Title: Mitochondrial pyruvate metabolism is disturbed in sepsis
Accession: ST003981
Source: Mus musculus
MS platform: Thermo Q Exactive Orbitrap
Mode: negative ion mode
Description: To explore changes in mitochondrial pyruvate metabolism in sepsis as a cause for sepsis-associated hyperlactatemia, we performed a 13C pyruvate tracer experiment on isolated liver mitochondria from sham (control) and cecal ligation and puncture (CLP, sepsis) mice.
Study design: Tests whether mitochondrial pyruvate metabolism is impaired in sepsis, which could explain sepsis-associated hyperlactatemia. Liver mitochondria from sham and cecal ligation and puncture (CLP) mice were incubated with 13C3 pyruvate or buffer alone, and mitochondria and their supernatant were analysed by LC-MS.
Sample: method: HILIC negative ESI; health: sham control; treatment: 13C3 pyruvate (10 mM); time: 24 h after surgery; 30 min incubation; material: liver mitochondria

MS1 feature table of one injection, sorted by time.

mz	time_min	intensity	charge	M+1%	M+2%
87.045	35.01	9.1e6	-	-	-
283.027	35.01	4.7e6	1	6	-
299.004	35.01	2.6e6	-	-	-
202.026	35.01	2.5e6	-	-	-
284.027	35.04	4.9e5	-	-	-
203.023	35.05	2.7e6	-	-	-
156.991	35.05	1.9e6	-	-	-
87.045	35.06	8.3e6	-	-	-
187.009	35.06	1.4e6	1	8	-
269.012	35.07	7.2e5	-	-	-
381.007	35.09	9.9e5	-	-	-
399.978	35.10	6.2e5	-	-	-
173.104	35.10	4.7e5	-	-	-
359.012	35.11	5.7e5	-	-	-
284.989	35.11	4.8e5	-	-	-
87.045	35.12	8.7e6	-	-	-
299.004	35.12	4.2e6	1	9	-
398.980	35.13	5.3e5	-	-	-
189.008	35.15	7.1e5	-	-	-
218.006	35.21	2.0e6	1	5	-
189.979	35.21	1.1e6	-	-	-
235.998	35.22	1.4e6	1	7	-
231.978	35.22	8.3e5	-	-	-
202.987	35.23	2.2e6	1	6	-
374.990	35.23	7.5e5	1	13	-
115.921	35.28	1.4e7	-	-	-
221.982	35.28	2.8e6	-	-	-
220.995	35.29	7.0e5	-	-	-
232.974	35.30	1.1e7	1	6	1
249.977	35.30	2.8e6	1	6	-
291.987	35.30	8.7e5	-	-	-
218.959	35.30	5.5e5	-	-	-
158.939	35.31	4.9e6	-	-	-
263.992	35.31	3.9e6	-	-	-
207.967	35.31	1.6e6	-	-	-
314.977	35.31	9.8e5	-	-	-
230.979	35.31	7.2e5	-	-	-
116.928	35.35	4.0e6	-	-	-
392.963	35.36	7.9e5	-	-	-
393.961	35.37	1.1e6	1	11	-
161.045	35.40	4.3e6	-	-	-
116.928	35.41	3.9e6	-	-	-
236.970	35.46	9.5e6	-	-	-
115.921	35.54	1.3e7	-	-	-
232.974	35.55	6.4e6	-	-	-
158.939	35.55	4.0e6	-	-	-
161.045	35.59	3.9e6	-	-	-
236.970	35.61	9.7e6	-	-	-
115.921	35.69	1.5e7	-	-	-
116.928	35.69	5.3e6	-	-	-
113.024	35.69	1.9e6	-	-	-
113.024	35.72	1.8e6	-	-	-
236.970	35.78	9.3e6	-	-	-
116.928	35.79	5.6e6	-	-	-
161.045	35.80	4.0e6	-	-	-
113.024	35.80	1.8e6	-	-	-
130.944	35.83	6.1e6	-	-	-
113.024	35.84	1.8e6	-	-	-
113.024	35.90	1.9e6	-	-	-
130.944	35.91	6.3e6	-	-	-
161.045	35.91	4.1e6	-	-	-
236.970	35.92	9.8e6	-	-	-
116.928	35.93	6.5e6	-	-	-
116.928	36.05	6.4e6	-	-	-
161.045	36.08	4.1e6	-	-	-
116.928	36.09	6.8e6	-	-	-
113.024	36.09	1.9e6	-	-	-
130.944	36.11	6.2e6	1	1	-
116.928	36.12	7.6e6	-	-	-
115.921	36.19	1.2e7	-	-	-
141.017	36.29	1.5e7	-	-	-
161.045	36.30	3.1e6	-	-	-
130.944	36.35	5.8e6	-	-	-
116.928	36.39	8.3e6	-	-	-
119.035	36.48	1.4e6	-	-	-
116.928	36.50	7.9e6	-	-	-
115.921	36.53	1.3e7	-	-	-
130.944	36.53	5.6e6	-	-	-
130.944	36.57	5.6e6	-	-	-
116.928	36.64	8.1e6	-	-	-
236.970	36.65	9.5e6	-	-	-
116.928	36.66	8.6e6	-	-	-
130.944	36.68	5.8e6	-	-	-
161.045	36.75	3.4e6	-	-	-
236.970	36.76	8.9e6	-	-	-
115.921	36.83	1.2e7	-	-	-
116.928	36.83	8.7e6	-	-	-
